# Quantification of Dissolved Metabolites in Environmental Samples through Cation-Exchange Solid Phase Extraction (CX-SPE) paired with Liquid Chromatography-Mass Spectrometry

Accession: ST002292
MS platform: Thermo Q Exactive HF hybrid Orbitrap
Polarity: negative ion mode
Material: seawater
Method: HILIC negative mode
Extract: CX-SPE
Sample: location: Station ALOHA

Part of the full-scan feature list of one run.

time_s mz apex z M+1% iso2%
99 146.035 1.5e5 - - -
99 169.123 1.4e5 - - -
99 94.029 1.3e5 - - -
99 164.082 1.3e5 - - -
99 240.052 1.3e5 - - -
99 61.027 1.2e5 - - -
99 119.034 1.1e5 - - -
100 159.102 2.6e5 - - -
100 205.050 2.2e5 - - -
100 289.018 1.4e5 - - -
101 122.024 1.6e5 - - -
101 259.062 1.3e5 - - -
101 195.102 1.1e5 - - -
101 209.118 1.1e5 - - -
101 109.016 1.0e5 - - -
102 165.040 3.8e5 - - -
102 135.044 2.7e5 - - -
102 230.013 2.7e5 - - -
102 137.011 2.6e5 - - -
102 249.077 2.4e5 - - -
102 381.204 1.5e5 - - -
102 232.065 1.4e5 - - -
102 195.066 1.4e5 - - -
102 161.097 1.2e5 - - -
103 90.009 3.4e5 - - -
103 197.027 2.5e5 - - -
103 287.003 2.4e5 - - -
103 340.066 1.8e5 - - -
103 164.035 1.8e5 - - -
103 139.076 1.5e5 - - -
103 215.997 1.3e5 - - -
103 225.113 1.2e5 - - -
103 199.062 9.0e4 - - -
103 302.104 7.3e4 - - -
103 208.934 7.2e4 - - -
103 168.066 6.5e4 - - -
104 191.053 1.2e5 - - -
104 184.000 9.7e4 - - -
104 271.044 8.1e4 - - -
105 185.118 3.4e5 - - -
105 191.002 1.3e5 - - -
105 273.023 1.1e5 - - -
105 305.177 9.1e4 - - -
105 238.018 8.6e4 - - -
105 132.867 8.6e4 - - -
105 102.055 6.5e4 - - -
105 114.935 3.8e5 - - -
105 231.992 3.4e5 - - -
105 251.035 1.7e5 - - -
105 181.087 1.1e5 - - -
105 167.107 8.3e4 - - -
105 228.160 7.9e4 - - -
105 269.103 7.3e4 - - -
105 243.993 5.9e4 - - -
107 168.102 3.0e5 - - -
107 189.055 2.9e5 - - -
107 164.071 1.5e5 - - -
107 156.996 1.5e5 - - -
107 147.081 1.3e5 - - -
107 192.103 9.8e4 - - -
107 319.119 6.1e4 - - -
107 232.098 5.5e4 - - -
107 209.057 5.0e4 - - -
107 147.019 4.9e4 - - -
107 241.046 3.2e5 - - -
107 167.034 1.3e5 - - -
107 112.998 1.3e5 - - -
107 267.025 7.2e4 - - -
107 250.145 6.1e4 - - -
107 304.120 5.4e4 - - -
107 99.055 5.1e4 - - -
108 151.039 3.0e5 - - -
108 181.065 1.9e5 - - -
108 141.055 1.2e5 - - -
108 197.082 1.2e5 - - -
108 226.036 9.8e4 - - -
108 197.060 9.0e4 - - -
108 248.093 8.2e4 - - -
108 229.145 7.9e4 - - -
108 243.088 5.3e4 - - -
108 134.864 5.0e4 - - -
109 153.001 1.1e5 - - -
109 213.113 9.4e4 - - -
109 145.123 9.1e4 - - -
109 215.930 8.0e4 - - -
109 237.113 7.6e4 - - -
109 473.283 7.0e4 - - -
109 159.081 6.9e4 - - -
109 136.891 6.4e4 - - -
109 282.045 6.4e4 - - -
109 94.040 6.2e4 - - -
109 137.060 6.1e4 - - -
109 160.040 5.7e4 - - -
109 164.046 5.2e4 - - -
110 145.086 3.3e5 - - -
110 191.035 2.7e5 - - -
110 161.060 2.2e5 - - -
110 251.002 1.7e5 - - -
110 107.049 1.3e5 - - -
110 170.028 1.2e5 - - -
110 239.093 1.0e5 - - -
110 219.012 8.5e4 - - -
110 110.043 5.8e4 - - -
110 138.055 4.4e4 - - -
111 182.991 1.3e5 - - -
111 76.987 1.2e5 - - -
111 149.046 1.0e5 - - -
111 185.060 9.6e4 - - -
111 152.046 7.5e4 - - -
111 108.039 6.0e4 - - -
111 174.055 5.9e4 - - -
111 124.039 4.9e4 - - -
112 187.040 2.2e5 - - -
112 204.091 1.6e5 - - -
112 229.054 1.2e5 - - -
112 144.045 7.1e4 - - -
112 194.009 6.9e4 - - -
113 179.071 3.7e5 1 13 -
113 185.027 2.0e5 - - -
113 234.965 1.8e5 - - -
113 272.019 9.8e4 - - -
113 421.169 5.7e4 - - -
113 634.329 4.5e4 - - -
114 207.012 3.0e5 - - -
114 311.035 1.3e5 - - -
114 197.986 1.3e5 - - -
114 127.076 7.9e4 - - -
114 126.055 6.0e4 - - -
114 200.129 5.7e4 - - -
114 144.975 5.3e4 - - -
115 189.022 2.3e5 - - -
115 228.161 1.9e5 - - -
115 185.064 1.9e5 - - -
115 169.032 1.1e5 - - -
115 201.056 1.0e5 - - -
115 343.213 9.8e4 - - -
115 151.076 8.9e4 - - -
115 159.044 7.9e4 - - -
115 132.988 7.3e4 - - -
115 192.066 7.1e4 - - -
115 165.030 6.9e4 - - -
115 196.098 6.1e4 - - -
115 238.072 5.4e4 - - -
115 166.957 5.3e4 - - -
115 186.056 4.9e4 - - -
116 112.985 2.1e5 - - -
116 235.061 1.4e5 - - -
116 173.060 1.2e5 - - -
116 296.143 8.3e4 - - -
116 231.008 7.8e4 - - -
116 195.102 6.4e4 - - -
116 189.030 5.5e4 - - -
117 187.133 3.7e5 - - -
117 154.947 7.7e4 - - -
117 127.050 6.9e4 - - -
117 488.310 6.6e4 - - -
118 211.007 2.4e5 - - -
118 182.045 1.9e5 - - -
118 217.042 1.3e5 - - -
118 212.986 1.3e5 - - -
118 253.018 1.1e5 - - -
118 179.107 1.1e5 - - -
118 141.017 9.9e4 - - -
118 489.303 9.0e4 - - -
118 215.997 8.5e4 - - -
118 175.097 7.2e4 - - -
118 84.044 6.3e4 - - -
118 190.051 5.8e4 - - -
118 515.329 5.3e4 - - -
119 147.067 3.8e5 - - -
119 186.078 3.7e5 - - -
119 122.035 3.3e5 - - -
119 146.024 3.0e5 - - -
119 149.076 2.9e5 - - -
119 175.062 2.6e5 - - -
119 177.078 2.4e5 - - -
119 146.072 2.2e5 - - -
119 123.067 2.1e5 - - -
119 269.013 2.1e5 - - -
119 135.067 2.0e5 - - -
119 200.094 1.5e5 - - -
119 174.078 1.5e5 - - -
119 190.073 1.4e5 - - -
119 158.047 1.2e5 - - -
119 216.089 1.1e5 - - -
119 176.986 1.1e5 - - -
119 228.089 1.1e5 - - -
119 188.093 9.2e4 - - -
119 84.027 7.3e4 - - -
119 281.161 7.2e4 - - -
119 277.054 6.7e4 - - -
119 117.055 4.5e4 - - -
119 154.087 2.6e5 - - -
119 148.070 2.5e5 - - -
119 175.006 2.0e5 - - -
119 122.024 1.7e5 - - -
119 199.097 1.5e5 - - -
119 169.014 1.2e5 - - -
119 210.070 1.2e5 - - -
119 141.091 1.2e5 - - -
